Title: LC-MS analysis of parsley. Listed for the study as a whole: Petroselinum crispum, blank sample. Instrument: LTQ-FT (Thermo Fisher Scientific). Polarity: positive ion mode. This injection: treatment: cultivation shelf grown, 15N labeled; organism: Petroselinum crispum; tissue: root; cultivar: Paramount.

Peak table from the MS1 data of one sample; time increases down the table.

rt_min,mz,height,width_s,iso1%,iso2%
47.83,650.9108,1.6e4,26,173,-
47.83,324.8317,1.5e4,21,-,-
47.83,502.2518,1.3e4,19,-,-
47.86,260.5910,9.6e4,19,-,-
47.86,260.7518,6.0e4,19,-,-
47.86,435.1066,5.8e4,19,-,-
47.86,144.7929,5.2e4,19,-,-
47.86,186.2323,5.1e4,19,-,-
47.86,1309.3909,5.0e4,23,63,-
47.86,434.9957,3.8e4,19,-,-
47.86,144.8052,3.3e4,21,-,-
47.86,186.2120,3.2e4,19,-,-
47.86,100.2229,3.1e4,19,-,-
47.86,118.4696,3.1e4,19,-,-
47.86,1294.3382,3.0e4,23,-,-
47.86,433.3217,2.7e4,23,56,-
47.86,260.9126,2.4e4,23,-,-
47.86,144.8425,2.3e4,19,-,-
47.86,435.5540,2.2e4,28,-,-
47.86,186.3144,2.2e4,28,-,-
47.86,100.2288,1.9e4,26,-,-
47.86,433.2113,1.7e4,23,73,-
47.86,1313.4381,1.5e4,12,-,-
47.86,144.8548,1.5e4,21,-,-
47.86,260.9526,1.5e4,23,-,-
47.89,1297.3263,9.3e4,23,-,-
47.89,260.2699,6.8e4,23,-,-
47.89,144.6938,6.4e4,23,-,-
47.89,260.6310,6.2e4,10,-,-
47.89,641.2802,5.5e4,16,-,-
47.89,641.3197,5.0e4,17,-,-
47.89,661.2961,4.9e4,12,-,-
47.89,1293.3545,4.8e4,23,-,-
47.89,100.1991,3.8e4,23,-,-
47.89,118.4364,3.7e4,23,-,-
47.89,185.9864,3.6e4,23,-,-
47.89,144.6442,3.6e4,23,-,-
47.89,1303.1978,2.9e4,26,-,-
47.89,118.4032,2.9e4,23,-,-
47.89,100.1753,2.8e4,23,-,-
47.89,100.2050,2.6e4,23,-,-
47.89,260.1095,2.6e4,28,-,-
47.89,434.0044,2.4e4,26,-,-
47.89,118.4281,2.4e4,23,-,-
47.89,144.6565,2.3e4,23,-,-
47.89,1307.2281,2.0e4,21,-,-
47.89,1303.1139,1.9e4,30,-,-
47.89,100.1812,1.9e4,26,-,-
47.89,118.4614,1.9e4,26,-,-
47.89,186.1122,1.9e4,23,-,-
47.89,1306.3101,1.8e4,10,67,-
47.89,435.5565,1.8e4,23,-,-
47.89,260.5052,1.8e4,23,-,-
47.89,260.5108,1.8e4,8,-,-
47.89,260.6660,1.7e4,23,-,-
47.89,1310.3670,1.7e4,10,-,-
47.89,260.1493,1.7e4,23,-,-
47.89,260.6716,1.7e4,8,-,-
47.89,186.0294,1.6e4,26,-,-
47.89,260.5020,1.6e4,23,-,-
47.89,650.9017,1.6e4,17,85,-
47.89,260.6627,1.5e4,23,-,-
47.89,325.5287,1.5e4,11,-,-
47.89,434.4416,1.5e4,23,-,-
47.89,186.1110,1.5e4,23,-,-
47.89,1303.2601,1.5e4,32,-,-
47.89,1306.2242,1.4e4,23,-,-
47.89,1307.1450,1.4e4,23,-,-
47.89,434.0137,1.4e4,23,-,-
47.89,434.5615,1.4e4,19,83,-
47.89,435.4450,1.4e4,12,-,-
47.89,186.1325,1.3e4,11,-,-
47.92,217.2820,7.7e4,21,-,-
47.92,130.3158,6.5e4,26,-,-
47.92,130.3557,4.5e4,12,-,-
47.92,130.1955,2.1e4,23,-,-
47.92,186.0301,1.8e4,8,-,-
47.92,433.5589,1.7e4,23,-,-
47.92,130.4361,1.5e4,15,-,-
47.92,325.4664,1.4e4,10,-,-
47.92,118.5030,1.4e4,7,-,-
47.92,100.2467,1.3e4,7,-,-
48.03,646.2295,2.3e4,17,-,-
48.03,767.2654,2.3e4,15,-,-
48.03,715.1970,1.6e4,13,-,-
48.07,641.3437,2.6e4,13,-,-
48.07,656.1582,2.1e4,17,-,-
48.07,746.1111,2.1e4,20,27,-
48.11,535.1131,4.8e4,11,18,-
48.11,448.1642,2.2e4,20,28,-
48.11,585.1637,1.9e4,13,20,-
48.11,753.2857,1.6e4,22,42,-
48.11,745.1036,1.5e4,17,-,-
48.21,332.9181,1.3e4,19,-,-
48.28,463.1275,1.3e4,15,-,-
48.28,683.1545,1.3e4,15,-,-
48.32,372.1365,2.3e4,11,35,-
48.35,797.2389,3.3e4,15,31,8
48.35,439.1587,2.4e4,18,30,-
48.35,449.6738,2.0e4,38,-,-
48.39,449.1720,7.6e4,30,4,-
48.43,937.2898,4.9e4,11,30,7
48.43,767.2646,2.9e4,15,33,9
48.51,665.1788,4.6e4,13,20,-
48.51,717.2900,1.8e4,19,31,-
48.54,691.1952,2.2e4,17,28,-
48.54,565.1244,2.0e4,17,26,-
48.57,301.0723,2.4e4,17,14,-
48.57,776.1208,2.3e4,19,27,13
48.57,136.2373,2.1e4,17,-,-
48.57,775.1139,1.7e4,19,-,-
48.60,1361.2228,1.4e4,17,52,31
48.60,340.8404,1.3e4,17,-,-
48.64,551.1444,8.8e4,21,15,-
48.64,393.1207,1.7e4,19,-,-
48.67,446.1690,4.2e4,19,15,-
48.67,429.1421,3.8e4,17,15,-
48.67,860.3221,1.9e4,19,-,-
48.67,411.1316,1.7e4,19,22,-
48.78,937.2867,3.8e4,15,-,-
48.78,440.6677,2.1e4,21,-,-
48.78,699.2869,1.4e4,15,30,-
48.86,507.1681,1.7e4,15,26,-
48.86,679.2440,1.6e4,15,36,-
48.89,573.2574,4.4e4,11,16,-
48.89,590.2844,3.6e4,11,13,-
48.89,697.2540,2.3e4,15,33,-
48.89,542.6898,1.4e4,24,-,-
48.93,813.3012,1.7e4,13,71,-
48.93,687.2332,1.7e4,13,30,-
48.93,823.2358,1.7e4,15,40,-
48.96,372.1356,2.4e4,13,27,-
48.96,526.1779,1.7e4,17,-,-
49.00,1053.3473,8.4e4,17,32,10
49.11,737.1812,8.7e4,20,24,5
49.11,737.0999,7.9e4,20,36,9
49.11,790.0753,1.6e4,18,-,-
49.14,791.0820,2.5e4,18,26,9
49.14,447.1739,2.4e4,13,29,-
49.14,1473.3249,1.5e4,15,78,32
49.14,147.4360,1.4e4,11,-,-
49.14,871.3484,1.4e4,13,49,-
49.18,271.0612,1.4e4,24,15,-
49.21,761.2357,2.8e4,13,28,-
49.37,879.3264,1.8e4,19,34,8
49.40,439.6665,5.2e4,19,-,-
49.40,565.1586,3.6e4,40,-,-
49.40,425.0947,2.4e4,26,12,-
49.40,646.2019,2.2e4,14,16,-
49.44,575.1425,5.9e4,22,16,3
49.44,689.3001,2.1e4,22,34,-
49.44,541.2461,1.4e4,19,-,-
49.44,821.2195,1.4e4,17,32,-
49.48,777.3141,4.2e4,19,25,6
49.48,772.3590,1.4e4,22,33,-
49.57,819.2905,8.6e4,15,29,6
49.57,831.2919,1.4e4,20,31,-
49.61,473.0687,4.8e4,13,13,-
49.61,448.1627,3.1e4,33,-,-
49.61,507.1673,2.6e4,17,23,-
49.61,692.2950,2.4e4,13,19,-
49.61,849.3375,1.8e4,24,49,-
49.61,579.2103,1.4e4,15,25,-
49.65,553.1579,6.1e4,15,16,2
49.73,438.1494,5.7e4,14,28,-
49.73,351.1614,1.8e4,12,28,-
49.77,875.2960,5.4e4,14,23,5
49.77,439.1577,3.2e4,21,31,-
49.77,528.1778,1.4e4,31,-,-
49.85,614.0635,2.3e4,19,-,-
49.85,1255.2814,1.4e4,16,55,27
49.89,271.0612,4.8e4,16,12,-
49.89,359.1592,1.7e4,12,24,-
50.04,823.2342,5.0e4,19,27,7
50.04,565.1730,3.4e4,14,18,-
50.04,294.1319,1.5e4,9,-,-
50.12,572.2568,7.1e4,17,10,-
50.12,769.2038,5.4e4,14,20,5
50.12,425.0939,5.0e4,17,9,-
50.12,587.1998,2.1e4,14,17,-
50.12,324.2086,1.8e4,251,-,-
50.12,367.1398,1.4e4,12,-,-
50.16,587.2568,8.5e4,12,24,2
50.16,294.1316,7.0e4,12,20,-
50.16,763.2470,6.7e4,14,26,5
50.24,651.1357,1.4e4,34,30,-
50.28,861.3131,1.3e4,15,33,-
50.33,339.0932,1.4e4,12,-,-
50.37,512.2717,6.3e4,12,-,-
50.37,525.1987,6.0e4,12,17,-
50.37,359.1584,2.5e4,12,-,-
50.37,556.1810,1.4e4,41,45,-
50.37,453.0869,1.4e4,26,15,-
50.41,439.1571,9.6e4,19,34,-
50.45,521.1922,1.9e4,14,34,-
50.45,875.2707,1.5e4,41,44,-
50.49,910.3566,4.8e4,14,-,-
50.49,827.2975,2.0e4,32,34,-
50.53,367.1403,7.4e4,12,8,-
50.53,659.2593,4.3e4,14,17,-
